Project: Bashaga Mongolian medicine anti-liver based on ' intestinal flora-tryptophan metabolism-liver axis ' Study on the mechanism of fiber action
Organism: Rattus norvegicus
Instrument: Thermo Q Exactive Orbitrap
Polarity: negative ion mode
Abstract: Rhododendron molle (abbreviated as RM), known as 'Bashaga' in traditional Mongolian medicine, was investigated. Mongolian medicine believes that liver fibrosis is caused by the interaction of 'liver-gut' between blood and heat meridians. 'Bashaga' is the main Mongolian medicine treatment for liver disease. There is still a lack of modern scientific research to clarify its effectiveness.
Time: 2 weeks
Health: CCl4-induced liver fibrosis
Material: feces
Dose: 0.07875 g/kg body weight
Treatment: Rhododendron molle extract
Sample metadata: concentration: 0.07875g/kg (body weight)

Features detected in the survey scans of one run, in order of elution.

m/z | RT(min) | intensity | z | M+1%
316.7392 | 4.84 | 6.1e4 | - | -
112.9979 | 4.84 | 5.6e4 | - | -
371.1531 | 4.84 | 5.6e4 | - | -
257.0818 | 4.88 | 5.5e5 | - | -
325.2019 | 4.88 | 3.6e5 | 1 | 21
253.1444 | 4.88 | 3.4e5 | - | -
201.8473 | 4.88 | 3.3e5 | - | -
552.3189 | 4.88 | 3.2e5 | - | -
535.3635 | 4.88 | 2.9e5 | - | -
535.2735 | 4.88 | 2.7e5 | - | -
395.2105 | 4.88 | 2.3e5 | - | -
397.1675 | 4.88 | 1.9e5 | - | -
327.1814 | 4.88 | 1.2e5 | - | -
524.3052 | 4.88 | 1.0e5 | - | -
417.2304 | 4.88 | 1.0e5 | - | -
279.7967 | 4.88 | 6.9e4 | - | -
423.2391 | 4.88 | 6.6e4 | - | -
333.2071 | 4.88 | 6.5e4 | - | -
153.8990 | 4.88 | 2.8e4 | - | -
515.3012 | 4.92 | 4.9e5 | - | -
553.2107 | 4.92 | 1.8e5 | - | -
185.8648 | 4.92 | 1.6e5 | - | -
537.2352 | 4.92 | 1.4e5 | - | -
401.2004 | 4.92 | 1.4e5 | - | -
363.2544 | 4.92 | 1.2e5 | - | -
433.2956 | 4.92 | 1.1e5 | - | -
369.1376 | 4.92 | 1.0e5 | - | -
212.8841 | 4.92 | 9.2e4 | - | -
213.9160 | 4.92 | 7.3e4 | - | -
415.2335 | 4.92 | 6.5e4 | - | -
203.8444 | 4.92 | 6.2e4 | - | -
413.2545 | 4.92 | 5.7e4 | - | -
215.8797 | 4.92 | 5.7e4 | - | -
286.6219 | 4.92 | 5.4e4 | - | -
166.8322 | 4.92 | 5.3e4 | - | -
475.2680 | 4.95 | 4.6e5 | 1 | 29
815.5680 | 4.95 | 1.8e5 | - | -
361.2032 | 4.95 | 1.6e5 | - | -
354.2368 | 4.95 | 7.8e4 | - | -
547.3266 | 4.95 | 6.2e4 | - | -
491.2427 | 4.95 | 5.9e4 | - | -
371.2073 | 4.95 | 4.9e4 | - | -
539.3039 | 4.99 | 4.0e5 | 1 | 33
501.2854 | 4.99 | 3.0e5 | 1 | 28
391.2491 | 4.99 | 2.1e5 | - | -
471.2426 | 4.99 | 2.1e5 | 1 | 36
551.3030 | 4.99 | 1.7e5 | - | -
443.2566 | 4.99 | 1.6e5 | - | -
470.2759 | 4.99 | 1.2e5 | - | -
404.2756 | 4.99 | 8.3e4 | - | -
385.1684 | 4.99 | 8.0e4 | - | -
510.2531 | 4.99 | 7.6e4 | - | -
254.1479 | 4.99 | 7.3e4 | - | -
611.2126 | 4.99 | 5.4e4 | - | -
413.2001 | 4.99 | 4.9e4 | - | -
429.2644 | 5.03 | 3.3e5 | - | -
523.2734 | 5.03 | 1.9e5 | - | -
293.1394 | 5.03 | 1.5e5 | - | -
224.8707 | 5.03 | 1.5e5 | - | -
349.2384 | 5.03 | 1.2e5 | - | -
164.9263 | 5.03 | 1.0e5 | - | -
289.7878 | 5.03 | 8.7e4 | - | -
226.8689 | 5.03 | 7.2e4 | - | -
271.1552 | 5.03 | 5.7e4 | - | -
154.9318 | 5.03 | 4.8e4 | - | -
536.3277 | 5.03 | 4.1e4 | - | -
285.2070 | 5.06 | 5.0e5 | - | -
209.9484 | 5.06 | 3.8e5 | - | -
195.9053 | 5.06 | 3.4e5 | - | -
351.2176 | 5.06 | 3.2e5 | 1 | 22
611.3447 | 5.06 | 2.2e5 | 1 | 34
323.1536 | 5.06 | 2.1e5 | - | -
376.2968 | 5.06 | 1.7e5 | - | -
331.1551 | 5.06 | 1.4e5 | - | -
222.8737 | 5.06 | 1.4e5 | - | -
480.3412 | 5.06 | 1.0e5 | - | -
240.9018 | 5.06 | 6.8e4 | - | -
401.2332 | 5.06 | 5.7e4 | - | -
207.8361 | 5.06 | 3.5e4 | - | -
420.2293 | 5.10 | 5.6e5 | - | -
299.0824 | 5.10 | 3.6e5 | - | -
365.0541 | 5.10 | 1.8e5 | - | -
466.2340 | 5.10 | 1.6e5 | - | -
498.2500 | 5.10 | 1.2e5 | - | -
149.9120 | 5.10 | 5.6e4 | - | -
558.3095 | 5.10 | 5.4e4 | - | -
221.8419 | 5.10 | 5.0e4 | - | -
120.8975 | 5.10 | 5.0e4 | - | -
266.7645 | 5.10 | 4.3e4 | - | -
569.3125 | 5.13 | 3.7e5 | - | -
431.2436 | 5.13 | 2.3e5 | - | -
225.0552 | 5.13 | 1.7e5 | - | -
537.3794 | 5.13 | 1.7e5 | - | -
307.1187 | 5.13 | 1.7e5 | - | -
257.8191 | 5.13 | 1.5e5 | - | -
545.3141 | 5.13 | 1.4e5 | - | -
224.8265 | 5.13 | 1.3e5 | - | -
443.2800 | 5.13 | 1.0e5 | - | -
219.8449 | 5.13 | 8.8e4 | - | -
305.1757 | 5.13 | 6.8e4 | - | -
321.9042 | 5.13 | 6.1e4 | - | -
514.3391 | 5.13 | 5.7e4 | - | -
218.8761 | 5.13 | 4.8e4 | - | -
485.3271 | 5.17 | 5.2e5 | 1 | 32
313.2384 | 5.17 | 4.1e5 | - | -
272.0565 | 5.17 | 2.6e5 | - | -
449.1849 | 5.17 | 2.3e5 | - | -
201.8013 | 5.17 | 1.6e5 | - | -
255.8220 | 5.17 | 1.3e5 | - | -
376.2159 | 5.17 | 1.3e5 | - | -
209.0847 | 5.17 | 1.2e5 | - | -
505.3442 | 5.17 | 7.3e4 | - | -
315.1272 | 5.17 | 6.7e4 | - | -
335.1864 | 5.17 | 5.0e4 | - | -
291.1237 | 5.17 | 4.9e4 | - | -
111.0186 | 5.17 | 4.7e4 | - | -
239.9032 | 5.17 | 4.3e4 | - | -
205.8390 | 5.17 | 4.2e4 | - | -
515.2669 | 5.17 | 4.0e4 | - | -
553.3200 | 5.21 | 3.8e5 | 1 | 31
225.9261 | 5.21 | 3.6e5 | - | -
327.1812 | 5.21 | 2.8e5 | - | -
385.2054 | 5.21 | 2.0e5 | - | -
443.2412 | 5.21 | 1.4e5 | - | -
139.8716 | 5.21 | 1.4e5 | - | -
395.1530 | 5.21 | 1.2e5 | - | -
241.1441 | 5.21 | 8.5e4 | - | -
193.8148 | 5.21 | 7.4e4 | - | -
210.9491 | 5.21 | 5.8e4 | - | -
397.2595 | 5.21 | 4.9e4 | - | -
126.8798 | 5.21 | 4.7e4 | - | -
421.3071 | 5.24 | 5.2e5 | - | -
216.8763 | 5.24 | 4.6e5 | - | -
457.2826 | 5.24 | 3.2e5 | - | -
245.8945 | 5.24 | 2.2e5 | - | -
145.8611 | 5.24 | 2.1e5 | - | -
469.2264 | 5.24 | 1.4e5 | - | -
159.8776 | 5.24 | 1.4e5 | - | -
483.2060 | 5.24 | 1.3e5 | - | -
357.2646 | 5.24 | 1.2e5 | - | -
455.2416 | 5.24 | 1.1e5 | - | -
603.2848 | 5.24 | 9.2e4 | - | -
103.9188 | 5.24 | 7.2e4 | - | -
320.8862 | 5.24 | 6.8e4 | - | -
166.8907 | 5.24 | 5.5e4 | - | -
507.2787 | 5.24 | 5.4e4 | - | -
175.9678 | 5.24 | 4.4e4 | - | -
180.8988 | 5.24 | 3.9e4 | - | -
591.3186 | 5.28 | 4.5e5 | 1 | 31
522.3516 | 5.28 | 2.7e5 | - | -
124.8900 | 5.28 | 2.5e5 | - | -
186.8968 | 5.28 | 2.5e5 | - | -
170.8832 | 5.28 | 2.4e5 | - | -
541.3157 | 5.28 | 2.4e5 | 1 | 43
158.9775 | 5.28 | 1.4e5 | - | -
321.2069 | 5.28 | 1.3e5 | - | -
158.8457 | 5.28 | 1.0e5 | - | -
188.8938 | 5.28 | 8.3e4 | - | -
303.1634 | 5.28 | 7.4e4 | - | -
510.3148 | 5.28 | 6.9e4 | - | -
494.2973 | 5.28 | 6.2e4 | - | -
506.3569 | 5.28 | 6.2e4 | - | -
363.2542 | 5.28 | 6.0e4 | - | -
307.1550 | 5.28 | 5.5e4 | - | -
463.2705 | 5.28 | 5.1e4 | - | -
302.0669 | 5.32 | 5.4e5 | - | -
535.2373 | 5.32 | 4.7e5 | 1 | 31
521.2584 | 5.32 | 4.0e5 | 1 | 46
357.1740 | 5.32 | 3.5e5 | 1 | 21
498.2898 | 5.32 | 2.7e5 | - | -
522.3266 | 5.32 | 2.4e5 | - | -
390.2731 | 5.32 | 2.4e5 | - | -
208.9358 | 5.32 | 2.4e5 | - | -
285.1262 | 5.32 | 1.4e5 | - | -
651.4104 | 5.32 | 9.5e4 | - | -
631.2783 | 5.32 | 8.9e4 | - | -
177.0911 | 5.32 | 8.4e4 | - | -
181.0708 | 5.32 | 7.5e4 | - | -
175.8274 | 5.32 | 5.1e4 | - | -
572.3203 | 5.35 | 4.9e5 | 1 | 32
317.0666 | 5.35 | 3.9e5 | - | -
251.0923 | 5.35 | 3.3e5 | - | -
640.2338 | 5.35 | 2.6e5 | - | -
255.1600 | 5.35 | 2.5e5 | - | -
179.1069 | 5.35 | 2.1e5 | - | -
583.2893 | 5.35 | 2.0e5 | - | -
586.2997 | 5.35 | 1.6e5 | - | -
613.2143 | 5.35 | 1.5e5 | - | -
617.3000 | 5.35 | 1.4e5 | - | -
570.3127 | 5.35 | 1.4e5 | - | -
600.3216 | 5.35 | 7.0e4 | - | -
464.3097 | 5.39 | 2.7e5 | - | -
650.3807 | 5.39 | 2.5e5 | - | -
359.2439 | 5.39 | 2.1e5 | - | -
383.2230 | 5.39 | 1.3e5 | - | -
457.2961 | 5.42 | 5.1e5 | 1 | 28
399.1843 | 5.42 | 5.1e5 | - | -
554.1237 | 5.42 | 1.7e5 | - | -
402.3123 | 5.42 | 1.3e5 | - | -
311.2227 | 5.42 | 1.2e5 | - | -
